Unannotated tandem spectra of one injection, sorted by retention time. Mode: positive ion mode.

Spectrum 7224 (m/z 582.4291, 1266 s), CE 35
**vs, 70-100%** 80.933 114.835 117.352 118.104 126.318 139.522 204.540
**s, 30-70%** 54.930 62.312

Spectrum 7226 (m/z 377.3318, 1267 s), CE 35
**vs, 70-100%** 57.294 58.492 61.533 68.283 70.925 71.033 128.061

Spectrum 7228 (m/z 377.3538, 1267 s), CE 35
**vs, 70-100%** 51.310 54.483 55.335 57.267 57.684 71.856 81.251 234.615 275.119 290.844 359.763
**s, 30-70%** 54.843 63.209

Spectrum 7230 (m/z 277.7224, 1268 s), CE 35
**vs, 70-100%** 56.833 125.625 148.158 179.561 179.615 244.687
**s, 30-70%** 70.237 73.844 77.745

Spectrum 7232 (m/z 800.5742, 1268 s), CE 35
**vs, 70-100%** 100.849 101.075 102.861 105.995 127.878 211.135 398.090 609.521

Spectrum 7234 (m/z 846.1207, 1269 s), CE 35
**vs, 70-100%** 73.870 91.136 99.703 142.360 249.124 329.476 331.072

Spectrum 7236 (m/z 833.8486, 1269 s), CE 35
**vs, 70-100%** 170.198 225.926 235.730 321.369 545.967 713.903
**s, 30-70%** 74.023

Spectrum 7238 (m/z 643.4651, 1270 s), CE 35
**vs, 70-100%** 56.272 64.670 68.235 75.077 115.479 120.568 342.381 361.217
**s, 30-70%** 57.107

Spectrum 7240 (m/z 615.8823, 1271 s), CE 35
**vs, 70-100%** 54.700 65.851 69.808 82.790 120.329 199.644 259.843 514.418 611.932

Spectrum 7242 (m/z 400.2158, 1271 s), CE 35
**vs, 70-100%** 74.490 100.047 102.565 124.509 134.187 170.509 387.162
**s, 30-70%** 57.153

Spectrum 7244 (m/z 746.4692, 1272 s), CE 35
**vs, 70-100%** 65.964 202.073 259.001 347.067 616.134

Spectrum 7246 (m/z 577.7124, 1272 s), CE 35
**vs, 70-100%** 50.616 53.219 99.469 100.423 115.442 369.475 460.566

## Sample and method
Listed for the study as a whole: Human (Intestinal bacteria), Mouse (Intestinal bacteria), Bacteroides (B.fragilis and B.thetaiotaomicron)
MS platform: Thermo Q-Exactive HF
This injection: method: HILIC-HRMS; treatment: 13C-labelled inulin tracer; material: microbial cells; time: 24 h; sample source: Human feces
Data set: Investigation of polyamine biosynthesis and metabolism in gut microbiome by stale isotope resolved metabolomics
